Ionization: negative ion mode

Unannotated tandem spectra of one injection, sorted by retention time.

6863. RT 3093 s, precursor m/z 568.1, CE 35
strong (>30%): 347.9
medium (5-30%): 207.1 304.1
weak (<5%): 323.0 432.9 522.0

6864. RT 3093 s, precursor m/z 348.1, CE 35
strong (>30%): 206.9 304.0
medium (5-30%): 207.9 290.9 292.9 305.0

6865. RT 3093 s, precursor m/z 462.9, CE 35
strong (>30%): 404.8
medium (5-30%): 220.8 404.1 405.9 415.8
weak (<5%): 161.0 218.8

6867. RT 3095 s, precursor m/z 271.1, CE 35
strong (>30%): 150.9
medium (5-30%): 151.9 164.9 176.9

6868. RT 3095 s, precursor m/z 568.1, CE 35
strong (>30%): 347.9
medium (5-30%): 207.1 304.1 498.8 508.6
weak (<5%): 218.7 323.1 499.6 521.8

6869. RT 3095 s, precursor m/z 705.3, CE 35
strong (>30%): 457.2
medium (5-30%): 462.8 499.3 541.1 599.4 600.4 657.9 660.9
weak (<5%): 458.4

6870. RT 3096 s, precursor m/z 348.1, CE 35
strong (>30%): 207.0 304.0
medium (5-30%): 208.0 290.8 305.0
weak (<5%): 292.9

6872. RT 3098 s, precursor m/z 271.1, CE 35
strong (>30%): 150.9
medium (5-30%): 151.9 176.9
weak (<5%): 106.9 119.0 165.1

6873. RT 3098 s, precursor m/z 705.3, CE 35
strong (>30%): 457.2
medium (5-30%): 458.2 499.1 599.2 660.8
weak (<5%): 462.6 600.4 659.2

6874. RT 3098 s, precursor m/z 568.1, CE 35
strong (>30%): 348.0
medium (5-30%): 207.1 304.1 347.3 432.5 510.9 521.8
weak (<5%): 349.0 500.5 506.3 509.0 522.7

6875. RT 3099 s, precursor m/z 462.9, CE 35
strong (>30%): 404.8
medium (5-30%): 404.1 405.8
weak (<5%): 219.0 221.0 394.7 403.1 415.9 416.9

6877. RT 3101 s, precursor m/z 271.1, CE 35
strong (>30%): 150.9
medium (5-30%): 152.0 176.9
weak (<5%): 106.9 164.9

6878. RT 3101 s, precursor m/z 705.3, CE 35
strong (>30%): 457.3
medium (5-30%): 458.3 462.8 499.1 599.4 600.4 657.7 660.9
weak (<5%): 460.8 601.1 636.9

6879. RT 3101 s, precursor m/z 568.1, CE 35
strong (>30%): 347.8
medium (5-30%): 207.0 218.9 304.1 323.1 501.0 521.7
weak (<5%): 498.9 506.2 508.7

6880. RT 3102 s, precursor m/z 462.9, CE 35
strong (>30%): 404.8
medium (5-30%): 218.9 404.0 405.8 415.9
weak (<5%): 220.9 417.0

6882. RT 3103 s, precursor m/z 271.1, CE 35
strong (>30%): 150.9
medium (5-30%): 151.9 176.9
weak (<5%): 107.0 164.9

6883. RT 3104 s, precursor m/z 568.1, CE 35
strong (>30%): 348.0
medium (5-30%): 207.0 218.9 304.1 500.3 510.8 520.9 521.9
weak (<5%): 324.6 349.0 499.3

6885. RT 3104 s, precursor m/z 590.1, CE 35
strong (>30%): 207.1 304.0 448.8 522.7 532.0
medium (5-30%): 305.1 418.8 450.1 452.6 462.8 497.9 514.0 519.2 520.7 529.3 532.9 542.8 543.9 544.8 545.9 546.8 570.8

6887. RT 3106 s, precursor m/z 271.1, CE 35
strong (>30%): 150.9
medium (5-30%): 152.0 165.0 177.0
weak (<5%): 107.0

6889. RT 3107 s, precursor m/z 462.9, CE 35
strong (>30%): 404.9
medium (5-30%): 218.9 404.2 405.9
weak (<5%): 160.9 221.0 415.8 416.8

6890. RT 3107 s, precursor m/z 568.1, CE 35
strong (>30%): 347.9
medium (5-30%): 207.0 304.0 498.8
weak (<5%): 322.8 348.9 521.6 522.9

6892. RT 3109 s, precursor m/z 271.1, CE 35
strong (>30%): 150.9
medium (5-30%): 151.9 177.0
weak (<5%): 107.0 165.0

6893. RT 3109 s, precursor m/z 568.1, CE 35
strong (>30%): 347.8
medium (5-30%): 207.0 304.0 522.0
weak (<5%): 218.9 349.0 498.9 500.8

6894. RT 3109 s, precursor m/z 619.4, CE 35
strong (>30%): 482.7 573.6
medium (5-30%): 203.2 277.3 352.8 354.9 439.3 483.8 493.6 501.8 506.1 534.4 545.4 547.8 549.6 550.7 552.1 561.8 572.6 574.5 596.3 601.4

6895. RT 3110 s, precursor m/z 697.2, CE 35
strong (>30%): 347.8 537.8 582.1 593.2 599.3 600.5 638.7 640.8 653.1
medium (5-30%): 207.1 304.2 504.1 556.1 594.0 601.2 618.4 619.2 629.7 649.6 650.7 666.0 678.9

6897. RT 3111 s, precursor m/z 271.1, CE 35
strong (>30%): 151.0
medium (5-30%): 152.0 177.0
weak (<5%): 107.0 165.1

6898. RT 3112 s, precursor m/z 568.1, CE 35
strong (>30%): 347.9
medium (5-30%): 207.0 304.1
weak (<5%): 208.0 521.6

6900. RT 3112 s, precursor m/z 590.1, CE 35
strong (>30%): 207.0 304.0 448.8 522.8 532.0 545.0
medium (5-30%): 207.9 305.1 367.5 449.9 452.4 454.7 498.0 533.0 543.8 547.0 571.1
weak (<5%): 350.0 462.9 481.0 506.9 573.1

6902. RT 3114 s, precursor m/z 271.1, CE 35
strong (>30%): 150.9
medium (5-30%): 152.0 176.9
weak (<5%): 107.0 165.0

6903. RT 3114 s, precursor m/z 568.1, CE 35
strong (>30%): 347.9
medium (5-30%): 207.0 304.1 500.8 521.7
weak (<5%): 219.1 348.8 508.7

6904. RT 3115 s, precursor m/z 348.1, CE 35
strong (>30%): 207.0 290.9 304.0
medium (5-30%): 208.1 305.0
weak (<5%): 292.9

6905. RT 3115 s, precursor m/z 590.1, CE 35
strong (>30%): 207.0 304.2 448.9 522.6 531.9
medium (5-30%): 207.9 271.1 305.1 370.0 416.5 449.8 460.7 462.9 520.1 520.9 532.8 541.8 542.8 543.7 544.9 545.9 547.2

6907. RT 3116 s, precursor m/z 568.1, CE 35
strong (>30%): 347.8
medium (5-30%): 207.1 304.2 348.8 506.2 520.7
weak (<5%): 218.9 322.8 498.7 521.8 549.0

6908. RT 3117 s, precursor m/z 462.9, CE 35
strong (>30%): 404.8
medium (5-30%): 218.9 404.0 405.9 415.8
weak (<5%): 160.9 163.0 220.8 403.2

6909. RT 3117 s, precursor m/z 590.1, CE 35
strong (>30%): 207.1 304.1 448.8 522.8 531.9 533.0
medium (5-30%): 274.8 278.5 305.2 347.6 370.0 449.9 496.9 520.5 521.5 542.9 543.8 545.0 545.8
weak (<5%): 462.8 537.2 550.8

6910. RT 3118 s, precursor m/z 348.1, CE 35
strong (>30%): 207.1 290.8 304.0
medium (5-30%): 208.1 292.9 305.0
weak (<5%): 291.8

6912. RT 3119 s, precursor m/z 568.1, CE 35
strong (>30%): 347.9
medium (5-30%): 207.0 219.0 304.1
weak (<5%): 348.8 498.5 521.0

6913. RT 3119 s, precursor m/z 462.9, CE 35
strong (>30%): 404.8
medium (5-30%): 404.0 405.9
weak (<5%): 162.9 218.9 221.0 403.0

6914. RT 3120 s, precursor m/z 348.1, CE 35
strong (>30%): 207.0 304.0
medium (5-30%): 208.0 290.8 292.9 305.0
weak (<5%): 291.9

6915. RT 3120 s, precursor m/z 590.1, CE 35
strong (>30%): 207.0 304.0 448.8 522.8 531.8
medium (5-30%): 207.8 270.9 305.1 322.1 348.9 449.8 452.8 454.3 496.9 507.0 520.6 521.4 532.9 543.9 545.0 573.2
weak (<5%): 463.0

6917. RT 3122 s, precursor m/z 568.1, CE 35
strong (>30%): 347.8
medium (5-30%): 206.9 304.0 521.9
weak (<5%): 218.9 348.9 499.6 520.6

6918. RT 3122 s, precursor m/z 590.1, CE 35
strong (>30%): 207.0 304.0 448.9 522.8 531.9
medium (5-30%): 219.0 305.1 306.3 308.2 348.9 370.0 449.9 452.7 462.7 475.6 496.8 514.1 520.6 533.0 541.9 543.1 545.1

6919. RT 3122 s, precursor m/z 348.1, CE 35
strong (>30%): 207.0 304.0
medium (5-30%): 208.1 290.8 305.0

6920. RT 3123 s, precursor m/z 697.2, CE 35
strong (>30%): 347.9 593.0 593.9 599.3 619.0 653.1
medium (5-30%): 207.0 279.3 304.1 515.0 538.0 541.1 600.3 601.3 619.9 629.5 637.2 638.2 638.8 640.8 650.0 654.4

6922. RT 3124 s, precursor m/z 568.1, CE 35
strong (>30%): 347.9
medium (5-30%): 207.0 304.0
weak (<5%): 219.0 322.9 349.1 500.4

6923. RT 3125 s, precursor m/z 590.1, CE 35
strong (>30%): 207.0 304.0 448.8 522.9 531.8 545.1
medium (5-30%): 305.0 347.0 449.8 452.4 462.8 464.6 469.4 516.8 520.2 520.8 522.3 532.8 542.9 546.1 547.0 571.3

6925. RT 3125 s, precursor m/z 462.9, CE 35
strong (>30%): 404.8
medium (5-30%): 218.9 221.0 404.1 405.9

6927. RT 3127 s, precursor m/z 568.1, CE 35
strong (>30%): 347.9
medium (5-30%): 207.1 304.1
weak (<5%): 219.1 500.7 506.3 522.7

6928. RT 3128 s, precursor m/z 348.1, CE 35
strong (>30%): 207.0 290.9 304.0
medium (5-30%): 208.0 305.0

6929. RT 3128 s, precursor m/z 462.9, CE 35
strong (>30%): 404.9
medium (5-30%): 404.0 405.9
weak (<5%): 218.9 220.9 416.0

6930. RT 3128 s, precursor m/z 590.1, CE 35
strong (>30%): 207.0 304.1 449.0 449.9 522.9 531.9
medium (5-30%): 208.1 304.9 346.9 368.6 370.1 462.9 504.5 509.4 520.7 532.9 542.3 543.1 544.0 544.8 545.9 570.7

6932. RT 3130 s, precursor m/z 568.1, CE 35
strong (>30%): 347.8
medium (5-30%): 207.0 304.0 348.8 498.8 545.2
weak (<5%): 500.7 508.8 521.7 522.8

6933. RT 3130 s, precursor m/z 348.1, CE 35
strong (>30%): 207.0 304.0
medium (5-30%): 208.0 290.8 305.1
weak (<5%): 291.9 292.9

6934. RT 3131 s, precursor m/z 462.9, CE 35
strong (>30%): 404.9
medium (5-30%): 218.9 220.8 404.1 405.9 415.8

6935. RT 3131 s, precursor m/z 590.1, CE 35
strong (>30%): 207.0 304.0 448.8 522.6 531.9
medium (5-30%): 174.1 208.1 305.1 347.9 349.0 449.8 463.0 521.0 532.7 543.6 544.9 546.1 572.2 573.1
weak (<5%): 360.7 464.8 520.0

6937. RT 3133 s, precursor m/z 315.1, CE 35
strong (>30%): 283.0
medium (5-30%): 284.1

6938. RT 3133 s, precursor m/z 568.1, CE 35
strong (>30%): 347.8
medium (5-30%): 207.1 304.1
weak (<5%): 349.0 521.6

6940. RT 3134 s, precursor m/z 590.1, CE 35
strong (>30%): 207.0 304.1 448.9 522.8 532.0
medium (5-30%): 347.8 370.1 449.9 462.7 496.7 502.1 522.2 533.1 542.6 543.8 545.1 545.9
weak (<5%): 427.9 453.8 464.8 513.1 529.2

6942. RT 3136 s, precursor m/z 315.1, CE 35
strong (>30%): 283.0
medium (5-30%): 284.0

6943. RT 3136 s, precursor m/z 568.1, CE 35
strong (>30%): 347.8
medium (5-30%): 207.0 304.1 348.9 484.7
weak (<5%): 219.0 324.9 506.3 508.7 510.5 521.4 522.3

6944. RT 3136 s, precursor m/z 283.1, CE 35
strong (>30%): 162.9
medium (5-30%): 164.0
weak (<5%): 118.9

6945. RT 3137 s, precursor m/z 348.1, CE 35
strong (>30%): 207.0 304.0
medium (5-30%): 208.0 290.9 305.0
weak (<5%): 292.8

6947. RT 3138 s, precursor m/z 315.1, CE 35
strong (>30%): 283.0
medium (5-30%): 284.1
